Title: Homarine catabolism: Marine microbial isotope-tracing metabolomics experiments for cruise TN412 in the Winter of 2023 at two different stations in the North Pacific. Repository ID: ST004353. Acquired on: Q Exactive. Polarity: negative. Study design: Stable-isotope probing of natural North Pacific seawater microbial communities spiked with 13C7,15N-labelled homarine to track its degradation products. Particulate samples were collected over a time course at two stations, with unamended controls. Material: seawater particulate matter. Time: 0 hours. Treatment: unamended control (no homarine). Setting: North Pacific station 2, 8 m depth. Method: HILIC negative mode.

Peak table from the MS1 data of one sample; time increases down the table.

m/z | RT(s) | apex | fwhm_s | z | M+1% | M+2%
204.089 | 343 | 5.9e4 | 15 | - | - | -
239.140 | 343 | 5.5e4 | 32 | - | - | -
112.051 | 343 | 4.6e4 | 15 | - | - | -
61.001 | 344 | 3.9e5 | 47 | - | - | -
213.090 | 344 | 9.1e4 | 7 | - | - | -
196.063 | 344 | 4.8e4 | 11 | - | - | -
191.057 | 344 | 4.6e4 | 9 | - | - | -
336.328 | 345 | 9.2e4 | 25 | - | - | -
155.036 | 345 | 7.2e4 | 7 | - | - | -
146.046 | 345 | 4.5e4 | 6 | - | - | -
107.043 | 346 | 4.6e5 | 16 | - | - | -
62.114 | 346 | 4.6e4 | 9 | - | - | -
313.910 | 346 | 1.2e5 | 17 | - | - | -
273.918 | 346 | 7.6e4 | 12 | - | - | -
146.054 | 346 | 5.6e4 | 17 | - | - | -
121.059 | 346 | 4.4e4 | 12 | - | - | -
61.017 | 347 | 2.5e5 | 6 | - | - | -
207.945 | 347 | 9.4e4 | 14 | - | - | -
419.875 | 348 | 7.4e4 | 13 | - | - | -
61.961 | 349 | 2.1e5 | 8 | - | - | -
95.024 | 349 | 1.8e5 | 7 | - | - | -
61.998 | 349 | 9.9e4 | 17 | - | - | -
211.912 | 349 | 7.4e4 | 11 | - | - | -
62.984 | 350 | 2.7e5 | 15 | - | - | -
62.013 | 350 | 1.8e5 | 9 | - | - | -
485.846 | 350 | 4.7e4 | 4 | - | - | -
379.882 | 351 | 9.4e4 | 16 | - | - | -
61.978 | 351 | 8.6e4 | 6 | - | - | -
137.940 | 351 | 8.1e4 | 213 | - | - | -
212.236 | 351 | 6.3e4 | 6 | - | - | -
239.140 | 352 | 4.7e4 | 8 | - | - | -
200.057 | 352 | 4.6e4 | 16 | - | - | -
215.010 | 353 | 5.5e4 | 71 | - | - | -
76.003 | 354 | 8.0e4 | 10 | - | - | -
61.036 | 354 | 6.9e4 | 33 | - | - | -
171.138 | 356 | 4.5e4 | 16 | - | - | -
124.001 | 356 | 4.4e4 | 23 | - | - | -
145.970 | 357 | 4.9e4 | 6 | - | - | -
228.089 | 358 | 4.7e4 | 9 | - | - | -
76.987 | 359 | 3.0e5 | 5 | - | - | -
146.046 | 359 | 7.7e4 | 13 | - | - | -
155.036 | 360 | 5.9e4 | 13 | - | - | -
61.002 | 361 | 2.4e5 | 7 | - | - | -
119.035 | 361 | 4.4e4 | 9 | - | - | -
718.763 | 362 | 8.3e4 | 9 | - | - | -
152.038 | 362 | 7.6e4 | 19 | - | - | -
212.132 | 363 | 4.6e4 | 23 | - | - | -
76.969 | 364 | 3.2e5 | 4 | - | - | -
559.815 | 364 | 7.3e4 | 16 | - | - | -
61.027 | 365 | 6.7e4 | 35 | - | - | -
61.998 | 366 | 9.7e4 | 19 | - | - | -
115.039 | 366 | 5.1e4 | 12 | - | - | -
134.059 | 368 | 7.0e4 | 15 | - | - | -
61.017 | 369 | 4.3e5 | 11 | - | - | -
87.044 | 369 | 2.8e5 | 71 | - | - | -
71.013 | 371 | 3.5e5 | 36 | - | - | -
122.035 | 371 | 3.4e5 | 8 | - | - | -
92.032 | 371 | 1.1e5 | 14 | - | - | -
197.083 | 371 | 5.6e4 | 15 | - | - | -
91.039 | 373 | 1.3e5 | 13 | - | - | -
95.024 | 375 | 4.8e5 | 6 | - | - | -
110.035 | 375 | 4.6e5 | 19 | - | - | -
111.055 | 375 | 4.6e5 | 20 | - | - | -
177.078 | 375 | 4.5e5 | 5 | - | - | -
189.078 | 375 | 4.4e5 | 4 | - | - | -
108.056 | 375 | 4.3e5 | 6 | - | - | -
134.071 | 375 | 4.3e5 | 4 | - | - | -
146.071 | 375 | 4.2e5 | 5 | - | - | -
173.083 | 375 | 4.0e5 | 5 | - | - | -
162.067 | 375 | 4.0e5 | 11 | - | - | -
121.040 | 375 | 3.7e5 | 5 | - | - | -
161.046 | 375 | 3.6e5 | 4 | - | - | -
138.066 | 375 | 3.6e5 | 14 | - | - | -
149.046 | 375 | 3.6e5 | 5 | - | - | -
200.094 | 375 | 3.5e5 | 4 | - | - | -
96.056 | 375 | 3.4e5 | 20 | - | - | -
202.073 | 375 | 3.3e5 | 4 | - | - | -
108.019 | 375 | 3.3e5 | 5 | - | - | -
225.089 | 375 | 3.3e5 | 5 | - | - | -
144.056 | 375 | 3.1e5 | 10 | - | - | -
172.062 | 375 | 3.1e5 | 12 | - | - | -
198.078 | 375 | 3.1e5 | 4 | - | - | -
184.062 | 375 | 3.0e5 | 5 | - | - | -
160.062 | 375 | 3.0e5 | 4 | - | - | -
119.024 | 375 | 2.9e5 | 3 | - | - | -
216.089 | 375 | 2.9e5 | 4 | - | - | -
174.078 | 375 | 2.8e5 | 4 | - | - | -
97.040 | 375 | 2.7e5 | 13 | - | - | -
67.029 | 375 | 2.7e5 | 13 | - | - | -
160.051 | 375 | 2.6e5 | 4 | - | - | -
162.078 | 375 | 2.5e5 | 8 | - | - | -
146.035 | 375 | 2.4e5 | 4 | - | - | -
161.083 | 375 | 2.3e5 | 13 | - | - | -
98.024 | 375 | 2.3e5 | 9 | - | - | -
506.833 | 375 | 2.3e5 | 5 | - | - | -
94.040 | 375 | 2.3e5 | 5 | - | - | -
164.046 | 375 | 2.3e5 | 6 | - | - | -
268.925 | 375 | 2.3e5 | 4 | - | - | -
191.093 | 375 | 2.2e5 | 4 | - | - | -
111.019 | 375 | 2.2e5 | 10 | - | - | -
190.073 | 375 | 2.2e5 | 4 | - | - | -
187.062 | 375 | 2.2e5 | 9 | - | - | -
158.046 | 375 | 2.2e5 | 5 | - | - | -
148.062 | 375 | 2.1e5 | 5 | - | - | -
188.094 | 375 | 2.1e5 | 5 | - | - | -
204.089 | 375 | 2.1e5 | 4 | - | - | -
173.046 | 375 | 2.0e5 | 5 | - | - | -
151.062 | 375 | 2.0e5 | 4 | - | - | -
201.078 | 375 | 1.9e5 | 5 | - | - | -
215.105 | 375 | 1.9e5 | 5 | - | - | -
125.035 | 375 | 1.9e5 | 5 | - | - | -
84.019 | 375 | 1.9e5 | 5 | - | - | -
185.083 | 375 | 1.9e5 | 4 | - | - | -
119.060 | 375 | 1.9e5 | 19 | - | - | -
179.057 | 375 | 1.8e5 | 5 | - | - | -
117.020 | 375 | 1.8e5 | 5 | - | - | -
213.089 | 375 | 1.7e5 | 18 | - | - | -
166.061 | 375 | 1.7e5 | 5 | - | - | -
149.082 | 375 | 1.7e5 | 5 | - | - | -
201.089 | 375 | 1.7e5 | 5 | - | - | -
230.105 | 375 | 1.6e5 | 7 | - | - | -
228.089 | 375 | 1.6e5 | 5 | - | - | -
94.004 | 375 | 1.6e5 | 5 | - | - | -
165.078 | 375 | 1.6e5 | 5 | - | - | -
98.035 | 375 | 1.6e5 | 9 | - | - | -
113.035 | 375 | 1.6e5 | 6 | - | - | -
192.089 | 375 | 1.5e5 | 4 | - | - | -
176.082 | 375 | 1.5e5 | 5 | - | - | -
183.067 | 375 | 1.5e5 | 5 | - | - | -
210.078 | 375 | 1.5e5 | 12 | - | - | -
178.062 | 375 | 1.5e5 | 5 | - | - | -
140.046 | 375 | 1.5e5 | 8 | - | - | -
243.100 | 375 | 1.5e5 | 5 | - | - | -
199.073 | 375 | 1.5e5 | 7 | - | - | -
104.024 | 375 | 1.5e5 | 6 | - | - | -
193.073 | 375 | 1.5e5 | 5 | - | - | -
164.082 | 375 | 1.4e5 | 4 | - | - | -
137.035 | 375 | 1.4e5 | 5 | - | - | -
123.019 | 375 | 1.4e5 | 7 | - | - | -
94.029 | 375 | 1.4e5 | 8 | - | - | -
223.073 | 375 | 1.4e5 | 5 | - | - | -
174.067 | 375 | 1.4e5 | 7 | - | - | -
239.105 | 375 | 1.4e5 | 5 | - | - | -
147.030 | 375 | 1.4e5 | 6 | - | - | -
119.035 | 375 | 1.3e5 | 5 | - | - | -
203.093 | 375 | 1.3e5 | 5 | - | - | -
205.073 | 375 | 1.3e5 | 5 | - | - | -
191.057 | 375 | 1.3e5 | 5 | - | - | -
139.050 | 375 | 1.3e5 | 5 | - | - | -
119.048 | 375 | 1.3e5 | 5 | - | - | -
229.084 | 375 | 1.3e5 | 5 | - | - | -
218.105 | 375 | 1.3e5 | 5 | - | - | -
241.084 | 375 | 1.2e5 | 5 | - | - | -
95.060 | 375 | 1.2e5 | 11 | - | - | -
127.050 | 375 | 1.2e5 | 5 | - | - | -
143.035 | 375 | 1.2e5 | 8 | - | - | -
117.045 | 375 | 1.2e5 | 7 | - | - | -
255.100 | 375 | 1.2e5 | 10 | - | - | -
142.040 | 375 | 1.2e5 | 14 | - | - | -
178.073 | 375 | 1.2e5 | 7 | - | - | -
154.061 | 375 | 1.1e5 | 5 | - | - | -
122.071 | 375 | 1.1e5 | 14 | - | - | -
152.046 | 375 | 1.1e5 | 10 | - | - | -
169.051 | 375 | 1.1e5 | 6 | - | - | -
150.030 | 375 | 1.1e5 | 5 | - | - | -
115.029 | 375 | 1.1e5 | 5 | - | - | -
110.024 | 375 | 1.1e5 | 5 | - | - | -
159.030 | 375 | 1.0e5 | 7 | - | - | -
151.050 | 375 | 1.0e5 | 6 | - | - | -
187.073 | 375 | 1.0e5 | 12 | - | - | -
211.074 | 375 | 9.7e4 | 10 | - | - | -
138.030 | 375 | 9.7e4 | 9 | - | - | -
139.062 | 375 | 9.6e4 | 5 | - | - | -
149.071 | 375 | 9.5e4 | 9 | - | - | -
180.077 | 375 | 9.1e4 | 4 | - | - | -
227.105 | 375 | 9.0e4 | 5 | - | - | -
155.036 | 375 | 8.8e4 | 10 | - | - | -
162.030 | 375 | 8.8e4 | 4 | - | - | -
546.825 | 375 | 8.5e4 | 25 | - | - | -
137.046 | 375 | 8.3e4 | 7 | - | - | -
158.035 | 375 | 8.2e4 | 12 | - | - | -
237.089 | 375 | 8.0e4 | 17 | - | - | -
242.105 | 375 | 7.9e4 | 10 | - | - | -
87.008 | 375 | 7.9e4 | 5 | - | - | -
137.071 | 375 | 7.9e4 | 6 | - | - | -
99.055 | 375 | 7.7e4 | 8 | - | - | -
252.100 | 375 | 7.7e4 | 9 | - | - | -
199.062 | 375 | 7.5e4 | 7 | - | - | -
219.088 | 375 | 7.5e4 | 4 | - | - | -
126.030 | 375 | 7.4e4 | 5 | - | - | -
189.942 | 375 | 7.1e4 | 5 | - | - | -
226.073 | 375 | 6.9e4 | 14 | - | - | -
108.032 | 375 | 6.6e4 | 12 | - | - | -
176.094 | 375 | 6.4e4 | 12 | - | - | -
125.071 | 375 | 6.3e4 | 27 | - | - | -
176.046 | 375 | 6.2e4 | 11 | - | - | -
72.992 | 375 | 6.2e4 | 27 | - | - | -
215.068 | 375 | 6.2e4 | 8 | - | - | -
189.089 | 375 | 6.0e4 | 22 | - | - | -
93.019 | 375 | 6.0e4 | 13 | - | - | -
